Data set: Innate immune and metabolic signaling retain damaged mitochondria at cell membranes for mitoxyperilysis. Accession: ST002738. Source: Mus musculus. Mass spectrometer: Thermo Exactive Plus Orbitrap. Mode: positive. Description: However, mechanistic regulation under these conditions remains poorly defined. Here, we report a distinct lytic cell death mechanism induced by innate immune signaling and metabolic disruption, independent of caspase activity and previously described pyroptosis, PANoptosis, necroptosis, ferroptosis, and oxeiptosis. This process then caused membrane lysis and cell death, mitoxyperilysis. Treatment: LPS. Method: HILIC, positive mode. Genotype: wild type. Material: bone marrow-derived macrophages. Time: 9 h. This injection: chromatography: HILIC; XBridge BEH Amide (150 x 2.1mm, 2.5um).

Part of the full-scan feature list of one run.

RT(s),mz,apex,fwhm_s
316,752.5561,4.9e5,9
316,773.5851,4.7e5,11
316,781.5528,4.5e5,11
316,124.9997,3.9e5,14
319,625.5170,3.1e6,11
319,432.2793,2.6e6,7
319,704.5200,2.4e6,11
319,476.3057,1.3e6,9
319,629.5496,1.1e6,11
319,744.5517,8.4e5,18
319,718.5359,8.0e5,11
319,888.5646,6.9e5,11
319,129.1021,4.3e5,11
319,692.5199,4.3e5,9
319,721.5549,3.9e5,9
319,171.1127,3.4e5,11
319,157.0971,3.3e5,9
319,716.5201,2.7e5,14
319,198.1599,2.3e5,20
321,196.1541,1.8e6,9
321,415.2105,1.6e6,14
321,678.5039,1.4e6,14
321,488.2999,1.1e6,9
321,168.1229,1.1e6,9
321,599.5022,1.0e6,11
321,601.5182,5.8e5,16
321,881.5112,5.7e5,14
321,156.1494,3.5e5,32
321,121.9661,3.3e5,29
321,176.0009,3.2e5,23
321,184.1442,2.5e5,23
323,603.5336,2.6e6,14
323,146.9802,1.7e6,36
323,885.5437,1.5e6,16
323,104.9922,1.1e6,20
323,130.1589,8.0e5,32
323,254.2220,7.0e5,32
323,79.0414,5.8e5,9
323,859.5274,5.4e5,16
323,880.5876,5.1e5,16
323,883.5281,4.7e5,14
323,863.5609,4.1e5,14
323,857.5113,3.6e5,11
323,606.5532,2.9e5,11
326,124.0523,2.5e6,14
326,180.1592,1.9e6,34
326,80.0493,7.0e5,14
326,577.5178,6.8e5,16
326,136.0617,6.0e5,34
326,575.5020,5.4e5,14
326,605.5500,3.9e5,16
326,790.5557,3.7e5,11
326,788.5396,3.0e5,11
326,762.5243,2.6e5,16
326,812.5399,2.5e5,16
326,425.2134,2.5e5,14
328,103.9554,6.2e5,38
328,128.0704,3.6e5,18
328,183.1620,2.5e5,29
328,145.0970,2.4e5,20
328,882.6030,2.1e5,11
330,196.9795,4.3e5,25
330,80.9478,3.3e5,27
330,327.0052,2.2e5,16
332,138.0912,1.4e6,20
339,86.0837,8.0e5,38
339,99.0915,7.6e5,20
339,74.0795,6.3e5,18
341,107.9667,2.9e5,22
344,83.0490,1.1e6,13
344,125.0819,1.0e6,13
344,74.0897,2.8e5,29
344,109.0758,2.3e5,22
344,74.1023,2.2e5,27
346,126.1024,1.2e6,141
346,157.1351,1.1e6,13
346,103.0865,6.6e5,29
346,156.1900,5.8e5,11
346,139.1116,4.1e5,18
346,153.1134,3.9e5,11
346,239.2305,2.8e5,189
346,177.1132,2.7e5,29
346,176.0928,2.6e5,126
348,76.0392,1.1e6,27
348,124.0762,1.0e6,9
348,124.0504,7.8e5,11
348,119.0814,7.5e5,20
348,165.1132,4.7e5,97
348,87.0552,3.3e5,27
348,85.0647,2.5e5,9
348,126.0930,2.5e5,18
348,125.0957,2.1e5,16
350,101.0344,2.3e6,22
350,107.0602,2.3e6,9
350,98.0474,2.1e6,13
350,112.0504,1.9e6,11
350,68.0495,1.4e6,11
350,94.0524,1.1e6,9
350,126.0660,9.8e5,11
350,149.0945,8.6e5,9
350,113.0708,7.4e5,20
350,145.1221,6.9e5,22
350,95.0602,6.3e5,25
350,140.0578,6.0e5,13
350,115.0501,5.7e5,25
350,156.0862,3.8e5,11
350,84.0443,3.7e5,13
350,108.0680,3.4e5,11
350,97.0647,2.3e5,18
350,197.1030,2.2e5,22
353,95.0239,5.8e5,11
353,79.0290,4.7e5,13
353,166.1084,3.8e5,13
353,126.0934,3.2e5,7
353,115.0752,2.9e5,11
353,199.1689,2.4e5,16
353,69.0699,2.3e5,29
353,273.2691,2.2e5,16
355,200.0928,2.3e5,25
355,74.1024,2.3e5,47
357,74.1130,5.4e5,11
359,112.0868,6.5e5,22
359,243.1822,3.6e5,16
359,485.3574,2.9e5,14
362,256.8496,3.7e5,29
364,124.0503,8.9e5,20
366,384.7707,1.5e6,22
366,74.1132,6.3e5,16
366,158.1537,2.5e5,25
366,342.2626,2.1e5,16
368,74.0797,6.3e5,18
368,145.1415,5.3e5,196
368,74.1029,2.7e5,20
368,385.7742,2.3e5,13
373,135.0789,1.4e6,11
373,83.0495,6.3e5,29
373,97.0634,3.6e5,110
373,109.0633,2.3e5,40
375,74.0794,6.3e5,20
377,99.0745,4.8e5,56
377,134.0711,3.5e5,43
380,201.1594,9.9e5,29
380,74.1133,5.3e5,9
384,102.0548,2.4e6,18
384,151.0977,4.7e5,90
384,109.0759,2.9e5,34
386,114.0661,2.5e5,79
389,213.1593,5.1e5,18
391,188.1410,4.2e5,18
391,124.1236,3.3e5,22
391,282.1802,3.0e5,58
391,215.1749,2.8e5,31
391,178.1085,2.7e5,61
391,243.1346,2.6e5,29
391,138.0912,2.5e5,36
393,101.0345,2.7e6,74
393,112.0504,2.7e6,54
393,161.0820,2.3e6,90
393,122.0712,2.1e6,110
393,136.0868,1.9e6,112
393,97.0759,1.6e6,103
393,120.0555,1.2e6,90
393,110.0712,1.1e6,105
393,138.1024,1.1e6,43
393,113.0708,8.9e5,56
393,115.0501,7.9e5,67
393,95.0239,6.6e5,70
393,69.0447,4.8e5,45
393,119.0854,4.4e5,105
393,125.0707,4.1e5,22
393,190.1084,4.1e5,56
393,142.0609,3.9e5,31
393,326.2678,3.8e5,81
393,227.1748,3.6e5,76
393,142.0973,3.6e5,22
393,87.0552,3.4e5,49
393,111.0664,3.3e5,20
393,140.1181,3.3e5,148
393,128.0817,2.9e5,54
393,74.1025,2.7e5,43
393,123.1165,2.5e5,25
393,75.0552,2.4e5,124
395,107.0602,2.9e6,16
395,137.0946,2.4e6,101
395,176.1054,2.4e6,20
395,125.0820,2.2e6,20
395,202.1084,1.7e6,90
395,135.0789,1.6e6,16
395,68.0495,1.6e6,20
395,94.0524,1.4e6,11
395,124.0763,1.4e6,25
395,138.0660,1.2e6,70
395,126.0660,1.1e6,67
395,124.0505,1.0e6,45
395,121.0634,8.6e5,105
395,95.0602,8.2e5,65
395,96.0555,7.5e5,20
395,83.0238,6.4e5,52
395,100.0392,5.5e5,18
395,96.0681,5.0e5,99
